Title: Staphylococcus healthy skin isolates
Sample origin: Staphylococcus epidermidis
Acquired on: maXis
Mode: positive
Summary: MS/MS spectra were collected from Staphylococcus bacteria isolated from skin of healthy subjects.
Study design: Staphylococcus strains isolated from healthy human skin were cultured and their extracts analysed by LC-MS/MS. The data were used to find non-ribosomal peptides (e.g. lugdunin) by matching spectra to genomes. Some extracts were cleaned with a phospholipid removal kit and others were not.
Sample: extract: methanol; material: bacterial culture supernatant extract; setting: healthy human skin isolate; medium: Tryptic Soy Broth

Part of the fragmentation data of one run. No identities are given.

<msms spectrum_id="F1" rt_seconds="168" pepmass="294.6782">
<productMz>86.094 95.059 116.071 117.072 122.071 183.150 218.125 233.163 235.076 235.154 236.161 263.149 264.150 265.154</productMz>
<i>64 91 877 47 187 153 31 28 25 588 64 1000 137 29</i>
</msms>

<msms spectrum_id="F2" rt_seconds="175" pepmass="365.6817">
<productMz>116.070 120.066 167.082 200.120 215.062 215.085 217.133 226.160 229.157 243.076 244.164 245.124 245.170 340.121</productMz>
<i>187 128 856 70 67 210 290 75 85 110 1000 166 77 67</i>
</msms>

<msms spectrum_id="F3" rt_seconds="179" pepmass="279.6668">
<productMz>86.096 120.080 144.083 166.085 169.132 171.148 172.148 180.102 183.128 197.131 199.141 200.146 263.137 264.141</productMz>
<i>166 1000 63 579 108 395 119 63 180 113 386 154 142 82</i>
</msms>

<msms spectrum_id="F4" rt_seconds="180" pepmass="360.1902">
<productMz>120.080 156.068 184.149 200.137 201.131 203.116 229.098 231.112 244.107 263.136 264.136 277.144 281.126 360.191</productMz>
<i>58 49 48 45 54 103 53 64 56 247 65 48 49 1000</i>
</msms>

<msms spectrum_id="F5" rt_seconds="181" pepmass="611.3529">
<productMz>120.082 197.160 205.098 229.150 242.186 284.123 320.163 326.202 370.174 415.221 493.272 608.342 609.338 611.352</productMz>
<i>101 89 117 91 84 228 112 151 94 385 118 179 84 1000</i>
</msms>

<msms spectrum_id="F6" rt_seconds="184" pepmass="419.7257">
<productMz>116.069 133.061 183.144 213.088 217.132 229.152 230.113 231.119 245.129 252.134 337.222 365.175 365.217 399.204</productMz>
<i>57 31 81 64 91 30 1000 104 78 54 134 30 137 58</i>
</msms>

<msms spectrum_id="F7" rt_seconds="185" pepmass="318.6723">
<productMz>116.070 118.060 120.074 130.092 136.073 231.255 233.127 233.163 239.135 261.121 261.156 262.123 279.139 301.155</productMz>
<i>1000 53 80 45 77 47 386 201 56 236 192 60 41 47</i>
</msms>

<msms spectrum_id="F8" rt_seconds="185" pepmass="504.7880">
<productMz>148.071 161.086 183.149 213.088 215.141 226.120 229.154 230.113 231.112 249.159 263.139 289.151 339.199 503.284</productMz>
<i>69 77 71 100 140 161 1000 854 94 128 161 66 86 150</i>
</msms>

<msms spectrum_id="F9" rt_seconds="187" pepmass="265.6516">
<productMz>75.066 86.097 120.079 127.087 132.106 133.105 155.084 156.089 183.147 218.140 229.153 245.130 256.122 256.146</productMz>
<i>266 464 528 833 329 270 1000 377 322 345 687 583 333 726</i>
</msms>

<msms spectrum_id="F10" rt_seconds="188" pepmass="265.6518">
<productMz>86.097 110.083 115.082 120.079 127.082 128.092 132.079 155.083 156.080 183.147 229.148 241.133 256.138 262.148</productMz>
<i>241 207 298 301 239 139 159 1000 159 213 199 165 148 139</i>
</msms>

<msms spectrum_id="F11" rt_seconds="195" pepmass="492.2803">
<productMz>116.070 171.147 173.127 199.143 201.120 203.101 226.116 229.154 235.108 326.206 327.204 340.157 342.177 453.237</productMz>
<i>137 127 295 256 192 663 192 745 124 1000 313 251 116 196</i>
</msms>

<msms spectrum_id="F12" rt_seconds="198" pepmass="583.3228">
<productMz>116.071 211.140 212.110 229.154 230.111 230.156 244.136 245.126 246.116 251.154 263.134 326.205 327.207 410.211</productMz>
<i>351 200 170 1000 524 259 237 243 205 186 178 372 223 228</i>
</msms>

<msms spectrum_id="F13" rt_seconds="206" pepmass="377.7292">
<productMz>116.069 169.134 183.151 197.106 197.126 229.153 254.183 263.139 265.167 282.193 283.193 290.141 302.149 376.211</productMz>
<i>174 234 162 130 131 1000 114 193 123 316 145 348 124 134</i>
</msms>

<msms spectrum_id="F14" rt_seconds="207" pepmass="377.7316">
<productMz>171.117 183.152 197.133 217.130 229.154 230.156 263.136 282.190 290.141 296.196 312.187 342.219 344.180 376.167</productMz>
<i>59 61 58 55 1000 185 63 113 158 55 63 69 66 57</i>
</msms>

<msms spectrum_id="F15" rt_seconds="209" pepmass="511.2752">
<productMz>116.071 171.146 185.164 199.143 215.137 229.154 245.113 246.118 283.127 342.180 368.214 396.211 397.221 511.276</productMz>
<i>543 192 156 249 108 209 1000 111 712 210 272 556 177 251</i>
</msms>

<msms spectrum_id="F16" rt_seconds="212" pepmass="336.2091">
<productMz>86.099 120.080 132.103 167.120 171.147 195.115 199.144 217.136 218.066 230.123 279.173 294.186 296.200 314.190</productMz>
<i>336 554 1000 154 386 444 266 136 145 184 184 198 231 138</i>
</msms>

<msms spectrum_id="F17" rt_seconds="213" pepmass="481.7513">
<productMz>116.070 120.080 171.109 199.106 217.132 223.108 226.114 227.102 229.153 244.124 245.128 326.170 415.224 479.263</productMz>
<i>135 1000 208 221 330 1000 145 537 238 171 201 179 131 123</i>
</msms>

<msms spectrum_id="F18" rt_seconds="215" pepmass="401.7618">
<productMz>110.071 116.072 183.145 229.109 229.153 230.157 233.140 234.124 249.096 251.150 362.181 364.230 376.199 399.285</productMz>
<i>115 217 97 110 1000 217 149 173 235 556 96 364 170 90</i>
</msms>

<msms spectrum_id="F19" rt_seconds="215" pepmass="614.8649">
<productMz>116.068 147.076 172.073 187.104 204.097 216.135 229.153 240.138 244.131 245.109 285.152 329.215 372.186 612.329</productMz>
<i>309 269 1000 333 742 288 492 267 646 449 742 299 270 272</i>
</msms>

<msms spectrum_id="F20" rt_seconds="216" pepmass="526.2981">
<productMz>116.072 171.089 181.097 215.137 227.155 229.155 244.135 266.132 268.147 312.172 395.230 413.214 524.275 526.305</productMz>
<i>76 243 134 317 136 328 143 93 88 180 353 90 94 1000</i>
</msms>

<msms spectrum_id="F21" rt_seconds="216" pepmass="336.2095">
<productMz>120.080 121.086 126.054 132.103 133.095 171.149 176.078 183.149 195.109 197.133 199.143 204.089 217.138 248.118</productMz>
<i>676 321 235 1000 182 807 274 197 332 216 710 193 185 259</i>
</msms>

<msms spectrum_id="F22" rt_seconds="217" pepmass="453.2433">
<productMz>116.069 120.081 166.087 181.109 195.148 211.177 215.133 225.069 229.155 239.172 244.129 251.152 340.227 348.207</productMz>
<i>381 359 538 141 164 305 273 248 1000 281 193 225 149 169</i>
</msms>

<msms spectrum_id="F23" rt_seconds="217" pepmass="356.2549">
<productMz>113.102 116.071 154.145 166.085 185.061 197.157 198.187 211.147 211.166 218.045 228.077 239.180 243.169 259.091</productMz>
<i>312 322 483 397 312 488 286 291 286 291 332 673 1000 302</i>
</msms>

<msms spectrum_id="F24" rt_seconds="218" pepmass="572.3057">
<productMz>116.070 173.132 183.148 197.089 199.140 227.101 229.152 230.110 230.163 244.130 326.205 344.168 455.257 572.302</productMz>
<i>104 112 165 165 156 136 1000 310 103 236 156 157 123 118</i>
</msms>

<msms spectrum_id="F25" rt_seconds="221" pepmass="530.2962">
<productMz>120.083 155.080 189.127 211.144 215.137 226.117 229.153 230.149 244.098 244.129 245.125 325.186 439.272 530.293</productMz>
<i>76 106 88 89 534 137 1000 159 72 258 151 121 84 433</i>
</msms>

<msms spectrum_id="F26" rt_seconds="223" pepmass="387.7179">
<productMz>183.153 186.092 215.113 215.137 217.137 229.153 247.128 250.117 257.147 285.140 302.155 303.168 312.171 385.249</productMz>
<i>112 186 68 103 147 1000 67 68 72 67 148 93 73 90</i>
</msms>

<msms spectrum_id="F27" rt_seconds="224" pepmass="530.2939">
<productMz>116.068 199.141 213.122 215.136 229.153 230.163 231.167 244.133 245.127 302.162 322.174 376.220 383.235 530.290</productMz>
<i>207 70 70 81 1000 100 82 155 130 131 74 118 77 437</i>
</msms>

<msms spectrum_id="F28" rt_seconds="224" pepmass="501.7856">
<productMz>136.076 185.164 213.159 214.158 217.129 229.153 245.127 261.120 286.176 376.220 383.227 384.229 399.200 473.278</productMz>
<i>239 403 628 108 223 1000 144 127 221 246 716 178 124 129</i>
</msms>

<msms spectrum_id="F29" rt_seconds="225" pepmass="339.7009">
<productMz>105.033 116.069 117.072 185.065 185.104 195.095 212.118 213.121 223.086 224.090 280.179 294.104 325.144 325.199</productMz>
<i>104 1000 215 97 161 163 813 172 161 105 135 140 287 360</i>
</msms>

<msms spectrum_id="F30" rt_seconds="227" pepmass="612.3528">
<productMz>116.070 120.080 172.152 199.145 204.092 227.099 229.152 244.127 245.113 296.195 298.223 299.213 344.179 384.155</productMz>
<i>495 237 277 550 372 343 888 349 1000 230 273 302 482 300</i>
</msms>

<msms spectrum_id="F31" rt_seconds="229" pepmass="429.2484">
<productMz>158.083 160.079 197.118 199.085 215.138 227.151 244.126 284.137 298.134 298.176 299.175 316.093 316.174 429.246</productMz>
<i>95 88 86 167 101 231 91 90 122 430 93 90 172 1000</i>
</msms>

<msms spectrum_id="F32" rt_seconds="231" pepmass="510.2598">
<productMz>86.096 171.152 189.125 199.146 215.137 217.131 229.154 231.082 245.116 263.132 281.153 340.164 472.299 491.227</productMz>
<i>301 491 315 267 332 320 697 486 1000 247 303 256 351 270</i>
</msms>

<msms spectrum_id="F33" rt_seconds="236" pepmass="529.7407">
<productMz>86.095 116.068 199.069 200.135 227.116 229.151 245.122 255.115 275.105 283.107 329.123 338.172 404.234 475.265</productMz>
<i>236 165 175 169 182 1000 165 318 180 218 158 195 156 165</i>
</msms>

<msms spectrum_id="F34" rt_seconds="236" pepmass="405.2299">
<productMz>101.075 116.069 130.060 188.024 220.141 223.146 225.097 228.078 244.129 245.127 256.154 257.125 342.219 370.214</productMz>
<i>155 457 269 133 173 333 160 162 1000 234 138 171 217 298</i>
</msms>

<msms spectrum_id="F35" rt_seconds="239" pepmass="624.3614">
<productMz>183.149 187.068 229.152 230.111 230.157 244.129 283.128 286.136 355.160 360.198 585.325 621.971 622.036 624.358</productMz>
<i>96 118 1000 127 113 74 174 72 68 73 68 142 672 215</i>
</msms>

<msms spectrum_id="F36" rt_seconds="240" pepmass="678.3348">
<productMz>183.147 211.140 212.147 229.152 244.132 245.110 258.058 271.147 325.140 326.143 326.206 344.181 353.137 678.330</productMz>
<i>347 523 253 440 179 161 304 173 1000 261 598 191 475 482</i>
</msms>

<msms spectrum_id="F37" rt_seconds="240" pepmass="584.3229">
<productMz>116.065 183.146 211.140 230.113 231.122 232.118 245.123 259.120 326.203 356.169 360.191 469.238 470.263 584.317</productMz>
<i>180 423 459 141 887 153 174 922 1000 263 462 381 134 455</i>
</msms>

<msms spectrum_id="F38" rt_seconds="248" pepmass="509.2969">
<productMz>116.073 227.083 229.112 229.153 253.126 253.155 259.105 261.149 273.142 281.150 283.108 294.070 344.087 394.232</productMz>
<i>666 228 253 1000 345 204 188 220 459 821 193 193 185 728</i>
</msms>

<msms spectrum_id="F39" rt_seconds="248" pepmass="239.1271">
<productMz>86.095 105.036 117.095 118.092 123.043 163.028 163.074 164.072 239.129</productMz>
<i>104 130 272 70 83 101 1000 74 119</i>
</msms>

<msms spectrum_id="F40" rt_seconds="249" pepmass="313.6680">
<productMz>116.071 160.039 178.061 183.146 188.045 200.162 206.058 207.056 231.085 255.135 273.135 274.141 301.130 302.131</productMz>
<i>842 43 203 130 110 49 345 49 48 32 1000 215 484 81</i>
</msms>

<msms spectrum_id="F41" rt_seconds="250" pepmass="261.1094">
<productMz>203.067 214.130 239.019 245.121 252.101</productMz>
<i>1000 753 480 506 350</i>
</msms>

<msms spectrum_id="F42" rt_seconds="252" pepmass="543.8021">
<productMz>116.071 117.070 120.061 217.140 218.093 229.153 233.135 245.112 255.108 261.133 262.150 360.197 365.162 474.270</productMz>
<i>1000 46 42 45 42 440 206 52 76 145 56 38 51 44</i>
</msms>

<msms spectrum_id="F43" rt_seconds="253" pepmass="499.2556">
<productMz>116.073 138.063 215.115 229.144 233.136 243.112 244.112 271.107 271.210 272.105 355.112 366.192 368.158 369.164</productMz>
<i>459 174 397 139 234 1000 388 786 161 168 150 143 377 152</i>
</msms>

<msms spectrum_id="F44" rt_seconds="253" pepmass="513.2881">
<productMz>116.070 120.066 141.105 148.058 171.153 199.146 215.139 223.185 229.154 245.087 245.114 246.103 259.139 267.117</productMz>
<i>229 153 130 184 225 231 425 224 579 337 1000 136 162 134</i>
</msms>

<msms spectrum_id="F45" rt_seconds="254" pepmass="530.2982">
<productMz>116.061 136.075 155.088 167.118 177.105 229.155 230.152 271.139 285.174 286.122 299.121 300.142 327.203 530.304</productMz>
<i>172 132 142 150 118 1000 194 188 196 164 122 140 118 406</i>
</msms>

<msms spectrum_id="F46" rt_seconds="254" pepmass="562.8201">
<productMz>116.072 171.151 193.095 199.139 217.127 226.117 227.106 229.112 229.139 230.111 305.174 344.182 345.181 560.765</productMz>
<i>299 252 465 295 230 182 517 192 289 835 180 1000 188 220</i>
</msms>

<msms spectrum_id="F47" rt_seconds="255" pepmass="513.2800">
<productMz>116.072 178.064 199.143 213.152 215.134 217.111 229.154 245.120 273.188 301.194 383.225 413.220 440.306 475.267</productMz>
<i>339 183 235 143 370 165 374 1000 267 261 174 143 139 174</i>
</msms>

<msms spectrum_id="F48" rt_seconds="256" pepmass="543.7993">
<productMz>116.075 117.060 209.094 215.141 229.152 257.103 308.145 337.241 343.676 386.194 409.149 427.243 523.290 542.247</productMz>
<i>340 348 283 430 1000 406 324 406 324 291 275 369 271 344</i>
</msms>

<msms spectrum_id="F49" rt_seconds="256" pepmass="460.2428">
<productMz>132.101 197.098 202.086 211.145 217.138 251.158 266.155 281.118 363.175 377.174 393.158 458.119 458.195 460.239</productMz>
<i>177 180 194 422 190 208 187 177 232 266 221 232 201 1000</i>
</msms>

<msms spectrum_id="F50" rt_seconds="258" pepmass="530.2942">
<productMz>127.082 155.080 227.112 229.152 233.141 240.087 241.146 244.133 264.157 273.129 278.103 299.129 313.146 530.296</productMz>
<i>136 186 163 1000 142 144 140 264 255 184 154 154 152 441</i>
</msms>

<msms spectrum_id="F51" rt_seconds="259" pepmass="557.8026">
<productMz>116.070 160.108 195.116 229.151 242.144 245.113 246.113 259.179 263.133 287.172 342.182 360.193 427.287 455.248</productMz>
<i>43 56 42 46 43 1000 182 97 65 99 72 238 46 71</i>
</msms>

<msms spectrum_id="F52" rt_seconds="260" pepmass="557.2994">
<productMz>116.075 132.098 215.140 229.152 245.114 246.126 263.137 287.161 327.205 342.177 343.184 360.190 373.179 555.316</productMz>
<i>119 104 176 369 1000 118 144 119 125 180 245 645 115 135</i>
</msms>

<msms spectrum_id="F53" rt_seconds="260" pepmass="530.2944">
<productMz>104.052 116.070 120.081 167.064 229.152 231.159 241.190 245.121 249.019 272.154 321.125 366.206 428.156 530.296</productMz>
<i>170 440 283 161 1000 163 172 172 150 181 179 259 147 420</i>
</msms>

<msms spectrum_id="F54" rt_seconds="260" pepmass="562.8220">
<productMz>116.071 195.115 199.145 217.119 227.101 229.116 229.150 231.090 245.117 247.131 286.169 342.183 344.184 464.213</productMz>
<i>218 229 831 269 344 341 627 203 269 218 206 421 1000 266</i>
</msms>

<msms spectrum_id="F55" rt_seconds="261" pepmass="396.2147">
<productMz>79.028 116.071 117.045 211.147 229.154 230.155 258.058 258.084 268.142 316.144 325.139 353.141 354.150 394.160</productMz>
<i>45 149 47 65 1000 147 104 50 46 50 257 269 55 67</i>
</msms>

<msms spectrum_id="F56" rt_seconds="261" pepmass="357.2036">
<productMz>134.039 147.069 183.153 211.143 216.060 229.154 230.136 240.987 247.071 247.118 248.121 275.114 277.047 322.948</productMz>
<i>99 103 114 172 170 1000 97 122 107 320 105 379 148 136</i>
</msms>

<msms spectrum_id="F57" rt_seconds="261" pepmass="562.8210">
<productMz>116.070 118.090 171.154 172.147 183.115 199.145 227.097 229.144 231.104 342.177 344.181 359.166 393.171 455.265</productMz>
<i>362 513 335 373 356 802 373 228 248 312 1000 242 245 289</i>
</msms>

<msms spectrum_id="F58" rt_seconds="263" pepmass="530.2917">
<productMz>133.056 176.087 188.057 213.055 227.118 229.093 229.155 230.158 231.152 232.162 273.133 284.171 477.229 530.296</productMz>
<i>99 74 125 79 100 74 1000 204 82 81 192 82 87 344</i>
</msms>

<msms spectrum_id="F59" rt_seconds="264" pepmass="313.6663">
<productMz>116.070 163.061 175.063 183.139 188.045 189.052 205.068 206.056 231.090 231.123 273.132 274.136 301.129 302.129</productMz>
<i>1000 54 36 72 238 36 123 285 43 108 806 193 421 65</i>
</msms>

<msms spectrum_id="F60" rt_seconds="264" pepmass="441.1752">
<productMz>116.068 185.048 185.073 248.121 266.124 267.129 294.119 296.093 297.236 324.095 416.272 439.237 439.288 441.170</productMz>
<i>109 118 171 177 1000 319 325 177 155 198 118 156 304 554</i>
</msms>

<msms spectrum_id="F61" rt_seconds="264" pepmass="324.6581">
<productMz>167.059 183.143 185.071 188.048 195.065 206.057 214.069 230.077 238.198 241.143 244.131 266.219 273.124 306.194</productMz>
<i>420 401 1000 482 327 401 241 288 237 303 583 261 327 292</i>
</msms>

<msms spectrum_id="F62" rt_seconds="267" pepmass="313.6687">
<productMz>116.068 188.037 200.174 201.123 201.169 202.129 215.161 231.129 239.138 249.147 273.073 273.131 295.233 301.130</productMz>
<i>1000 266 271 407 347 261 246 246 312 327 241 764 241 407</i>
</msms>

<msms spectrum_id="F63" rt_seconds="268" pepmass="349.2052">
<productMz>146.035 194.118 196.074 197.087 221.106 229.149 230.170 231.123 235.198 259.122 276.051 295.229 331.219 347.180</productMz>
<i>266 184 181 270 192 685 287 302 280 1000 181 177 170 252</i>
</msms>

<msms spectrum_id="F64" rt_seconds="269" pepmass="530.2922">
<productMz>116.072 127.075 129.090 133.058 148.062 218.125 229.120 229.150 241.128 245.109 272.094 301.008 312.157 530.300</productMz>
<i>202 153 132 136 166 155 153 1000 138 238 145 134 138 258</i>
</msms>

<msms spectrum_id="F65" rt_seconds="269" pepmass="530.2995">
<productMz>127.084 154.122 223.018 229.157 230.157 251.138 265.102 271.094 285.111 297.060 314.064 381.257 388.174 530.304</productMz>
<i>123 129 135 1000 192 163 121 177 141 117 121 141 139 554</i>
</msms>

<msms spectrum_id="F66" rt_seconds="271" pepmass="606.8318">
<productMz>160.110 183.101 212.104 227.100 230.107 245.114 259.173 287.181 326.181 342.180 344.181 345.192 427.264 583.323</productMz>
<i>90 105 86 270 179 90 232 194 101 130 1000 188 87 180</i>
</msms>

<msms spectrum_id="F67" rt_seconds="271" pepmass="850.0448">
<productMz>149.945 176.039 183.147 226.215 230.152 328.951 381.102 432.251 441.160 564.297 675.987 807.994 809.002 850.049</productMz>
<i>114 113 236 113 154 121 113 113 109 114 161 1000 193 328</i>
</msms>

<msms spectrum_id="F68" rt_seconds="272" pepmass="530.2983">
<productMz>116.074 155.083 183.149 199.149 229.153 237.126 266.131 271.142 280.144 284.119 372.216 376.225 408.122 425.215</productMz>
<i>285 378 237 248 1000 344 355 296 382 196 215 322 200 207</i>
</msms>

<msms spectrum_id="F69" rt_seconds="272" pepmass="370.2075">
<productMz>132.105 160.047 178.058 179.057 183.145 188.037 206.052 211.135 229.154 230.155 273.133 274.138 301.127 302.129</productMz>
<i>80 70 202 76 58 70 304 59 1000 190 675 116 510 54</i>
</msms>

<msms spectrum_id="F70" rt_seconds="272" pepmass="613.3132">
<productMz>120.080 129.100 204.137 209.096 226.120 263.104 289.103 301.148 307.108 318.173 393.209 420.187 421.201 567.260</productMz>
<i>635 489 572 583 787 594 420 392 1000 873 354 875 467 602</i>
</msms>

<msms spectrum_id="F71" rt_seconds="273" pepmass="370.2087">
<productMz>160.048 178.060 183.101 184.134 188.048 206.053 211.141 217.072 229.153 230.159 273.134 274.134 301.127 302.131</productMz>
<i>93 108 69 73 164 194 79 74 1000 295 930 340 452 97</i>
</msms>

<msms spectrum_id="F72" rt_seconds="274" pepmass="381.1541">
<productMz>102.054 105.028 138.070 143.112 231.096 231.123 244.129 251.118 273.137 327.253 379.194 379.223 379.265 381.151</productMz>
<i>169 103 103 94 140 96 96 90 191 140 97 121 99 1000</i>
</msms>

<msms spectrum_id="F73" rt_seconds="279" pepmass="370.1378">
<productMz>102.056 181.027 213.059 256.059 278.147 306.117 307.118 323.198 324.107 324.137 334.235 352.121 353.141 370.138</productMz>
<i>252 279 271 326 256 395 318 271 267 768 380 717 337 1000</i>
</msms>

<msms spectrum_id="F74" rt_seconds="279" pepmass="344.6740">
<productMz>112.082 116.069 118.075 183.148 211.139 222.062 223.069 225.077 240.071 240.233 268.065 335.148 336.154 342.246</productMz>
<i>117 1000 102 252 104 246 195 137 316 142 159 825 383 109</i>
</msms>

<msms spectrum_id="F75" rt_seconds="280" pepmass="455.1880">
<productMz>102.058 116.072 167.066 183.034 213.067 234.096 245.099 249.099 262.132 280.143 293.213 296.102 308.143 343.208</productMz>
<i>415 465 662 394 422 409 401 387 570 1000 613 401 922 437</i>
</msms>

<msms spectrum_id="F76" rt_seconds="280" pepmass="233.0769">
<productMz>189.075</productMz>
<i>1000</i>
</msms>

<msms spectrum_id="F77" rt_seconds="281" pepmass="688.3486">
<productMz>183.149 211.142 212.136 229.154 268.073 323.181 326.203 327.204 335.147 363.135 494.170 573.271 574.277 688.345</productMz>
<i>486 339 228 361 300 294 1000 319 861 458 270 531 533 833</i>
</msms>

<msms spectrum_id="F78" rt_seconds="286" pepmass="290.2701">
<productMz>80.952 110.058 116.068 117.080 122.083 215.027 233.089 242.248 251.148 257.014 273.188</productMz>
<i>333 151 714 294 428 492 333 579 1000 333 444</i>
</msms>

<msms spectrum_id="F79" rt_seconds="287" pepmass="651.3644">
<productMz>185.091 187.101 201.126 204.102 242.144 244.118 323.095 326.203 409.284 440.222 440.277 537.300 550.279 646.381</productMz>
<i>304 404 617 878 552 465 317 1000 404 326 309 430 361 326</i>
</msms>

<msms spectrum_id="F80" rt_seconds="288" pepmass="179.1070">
<productMz>123.045 161.128 179.108</productMz>
<i>200 115 1000</i>
</msms>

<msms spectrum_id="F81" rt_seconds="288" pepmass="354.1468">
<productMz>132.098 136.076 182.068 209.069 213.120 226.119 227.072 228.133 237.069 293.088 303.158 308.085 329.325 354.143</productMz>
<i>857 792 805 727 740 805 831 623 688 636 571 688 727 1000</i>
</msms>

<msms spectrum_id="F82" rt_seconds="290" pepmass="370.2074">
<productMz>183.142 184.151 196.156 227.990 229.011 229.152 230.028 230.151 231.129 273.130 274.147 298.089 301.127 322.205</productMz>
<i>153 114 75 117 99 1000 81 153 135 354 104 99 342 76</i>
</msms>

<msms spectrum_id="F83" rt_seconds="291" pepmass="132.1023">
<productMz>86.090 132.101</productMz>
<i>254 1000</i>
</msms>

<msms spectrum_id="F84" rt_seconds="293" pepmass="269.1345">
<productMz>168.083 183.110 251.192 269.131</productMz>
<i>115 109 143 1000</i>
</msms>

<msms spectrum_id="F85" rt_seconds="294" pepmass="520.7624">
<productMz>86.104 120.062 120.084 121.078 133.059 233.166 256.952 263.105 307.112 376.184 392.201 420.188 421.216 461.284</productMz>
<i>176 167 984 169 759 225 163 312 1000 421 234 463 178 205</i>
</msms>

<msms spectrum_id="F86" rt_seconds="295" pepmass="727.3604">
<productMz>183.152 211.141 233.076 261.079 262.072 289.073 307.082 326.206 327.213 374.162 375.153 402.158 499.206 612.301</productMz>
<i>404 120 182 507 162 147 228 493 164 1000 159 530 126 246</i>
</msms>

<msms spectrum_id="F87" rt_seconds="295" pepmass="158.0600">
<productMz>97.095 110.944 121.103 130.027 158.060</productMz>
<i>97 51 111 88 1000</i>
</msms>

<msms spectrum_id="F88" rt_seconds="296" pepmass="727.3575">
<productMz>183.151 261.073 262.068 279.081 307.083 326.206 327.213 374.160 375.163 384.107 402.157 403.163 612.291 727.365</productMz>
<i>316 292 78 96 166 465 87 1000 193 80 370 100 269 279</i>
</msms>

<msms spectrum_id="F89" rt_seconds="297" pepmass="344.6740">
<productMz>116.070 117.075 183.146 211.141 217.155 222.064 250.063 267.089 268.068 269.070 279.210 335.104 335.147 336.150</productMz>
<i>733 54 92 80 50 54 87 59 287 149 62 75 1000 172</i>
</msms>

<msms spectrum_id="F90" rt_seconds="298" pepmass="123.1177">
<productMz>105.075 123.115</productMz>
<i>120 1000</i>
</msms>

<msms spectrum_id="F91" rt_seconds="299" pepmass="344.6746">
<productMz>86.094 116.022 116.069 152.061 250.029 250.055 268.055 269.055 269.084 281.206 294.113 301.104 329.006 335.153</productMz>
<i>372 101 1000 107 99 260 192 135 99 99 117 117 113 871</i>
</msms>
